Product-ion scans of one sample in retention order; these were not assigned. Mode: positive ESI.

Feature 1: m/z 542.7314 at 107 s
122.9247 70
206.8860 100
290.8473 22

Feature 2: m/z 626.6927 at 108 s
122.9248 47
206.8860 100
290.8474 50

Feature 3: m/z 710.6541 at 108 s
122.9247 37
206.8860 100
290.8473 69

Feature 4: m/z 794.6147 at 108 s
122.9247 32
206.8860 95
290.8472 100
374.8083 5
458.7703 6

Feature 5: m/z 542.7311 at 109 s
122.9248 70
206.8860 100
290.8474 23

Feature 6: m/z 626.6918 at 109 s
122.9247 44
206.8860 100
290.8473 50

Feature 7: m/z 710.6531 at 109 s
122.9247 34
206.8860 100
290.8474 71

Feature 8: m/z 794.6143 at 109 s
122.9248 31
206.8860 93
290.8473 100
374.8087 6
458.7702 5

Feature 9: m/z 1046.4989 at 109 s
206.8860 32
208.9725 7
290.8473 100
374.8089 15
458.7702 58
542.7316 36
626.6976 3

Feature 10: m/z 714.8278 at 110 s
208.9727 83
209.9760 10
210.9708 100
212.8422 5
254.8623 11
314.8840 4
370.7503 4
374.9050 14
382.8584 7
424.8725 13
536.8839 5
538.8867 4
543.1366 7
545.1357 6

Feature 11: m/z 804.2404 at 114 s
96.0449 14
114.0553 21
142.0500 15
160.0606 100

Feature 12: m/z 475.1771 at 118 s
87.0558 11
133.0609 100
345.1304 9
346.1335 25
475.1759 3

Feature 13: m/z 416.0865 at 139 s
182.0126 11
200.0240 4
219.0177 16
237.0282 16
273.0286 7
284.0447 5
299.0438 7
326.0557 11
327.0337 3
370.0807 37
388.0915 100
411.1081 6
416.0860 35

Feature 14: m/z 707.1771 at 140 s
170.0813 41
212.0924 4
242.9967 10
266.9983 3
269.0139 17
292.0291 6
321.0093 9
328.0281 7
351.0194 7
358.0406 24
369.0295 52
376.0509 100
394.0634 10
401.0834 4

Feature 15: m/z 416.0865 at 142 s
182.0124 7
219.0171 15
237.0280 14
273.0281 3
284.0439 6
299.0452 4
304.0487 3
325.0588 3
326.0561 8
370.0806 36
388.0916 100
411.1069 6
416.0856 35

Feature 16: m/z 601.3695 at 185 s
69.0879 4
76.1113 5
81.9356 4
102.0918 49
168.9709 6
218.1027 27
236.7419 5
302.1960 13
336.3699 11
336.4059 14
467.3493 21
485.3583 23
569.9403 5
601.3688 100

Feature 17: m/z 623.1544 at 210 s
161.0213 10
185.0421 18
203.0534 4
221.0310 3
239.0400 5
263.0413 3
323.0703 100

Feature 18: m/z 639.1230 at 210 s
213.0076 4
219.0182 8
237.0070 5
255.0175 5
279.0175 6
297.0287 4
321.0277 9
339.0388 100
357.0495 46
380.0640 6
477.0708 30

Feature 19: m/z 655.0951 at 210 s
252.9789 12
276.9810 9
288.9811 4
330.9910 4
336.9986 16
355.0112 100

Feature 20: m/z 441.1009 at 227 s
153.0183 5
193.0473 62
227.0520 4
271.0396 6
355.1000 18
397.1108 31
441.0984 100

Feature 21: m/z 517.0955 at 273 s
60.9709 2
75.0633 2
82.9632 2
115.0205 2
119.0874 2
185.0417 11
194.2429 2
198.8102 2
354.0351 7
355.0421 23
380.4695 2
517.0958 100

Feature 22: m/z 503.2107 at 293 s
157.0479 13
165.9133 5
184.0348 16
185.0422 30
201.0383 16
275.0747 6
331.1022 23
344.9238 5
359.1333 7
373.1476 5
485.2047 6
503.2094 100

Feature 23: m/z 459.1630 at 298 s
139.0392 16
175.1480 5
232.0707 72
289.0960 4
361.1373 5
440.8671 5
441.2104 21
459.1624 100

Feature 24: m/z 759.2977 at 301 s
167.0705 24
177.0553 14
181.0495 51
181.0866 14
191.0705 100
209.0809 62
233.0817 10
235.0970 7
263.0920 28
325.1074 7
357.1324 7
385.1300 15
417.1561 12
745.9243 9

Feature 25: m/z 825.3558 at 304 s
339.1361 8
353.1133 30
367.1284 100
368.1367 4
385.1389 6
400.1599 7
458.1675 8
476.1829 9
494.1913 24
599.2493 5
638.2357 16
670.2595 77
702.2893 10
761.2948 5

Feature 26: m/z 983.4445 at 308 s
74.0243 3
87.0561 14
133.0609 100
135.1170 5
163.1118 8
181.1225 4
227.1279 43
246.2706 3
267.1605 3
283.1540 38
301.1646 57
475.2714 5
492.2721 12
509.2748 61

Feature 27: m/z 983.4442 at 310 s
87.0562 12
116.0348 4
133.0609 100
163.1123 8
181.1220 5
227.1281 54
267.1581 5
283.1541 54
301.1651 34
475.2692 7
492.2728 9
509.2747 82
670.8577 4
745.9651 6

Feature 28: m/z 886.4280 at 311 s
81.0344 4
193.1225 18
211.1331 38
225.1124 4
267.1590 11
281.1392 4
285.1699 30
299.1491 49
491.2674 14
509.2751 100
747.2526 3
747.3602 3

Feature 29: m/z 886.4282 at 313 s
81.0343 3
193.1218 19
211.1333 44
225.1127 4
267.1592 11
283.1534 4
285.1693 28
299.1490 50
491.2640 13
509.2749 100
597.8096 3
599.1934 4
614.9197 4
844.6095 3

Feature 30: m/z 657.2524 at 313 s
112.1422 6
205.0473 39
221.8049 6
234.0864 10
415.1377 14
429.1541 12
578.8759 6
657.2500 100

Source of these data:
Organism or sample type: Cercis canadensis
Mass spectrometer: Orbitrap Fusion
Run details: setting: botanical garden, adult live plants
Dataset: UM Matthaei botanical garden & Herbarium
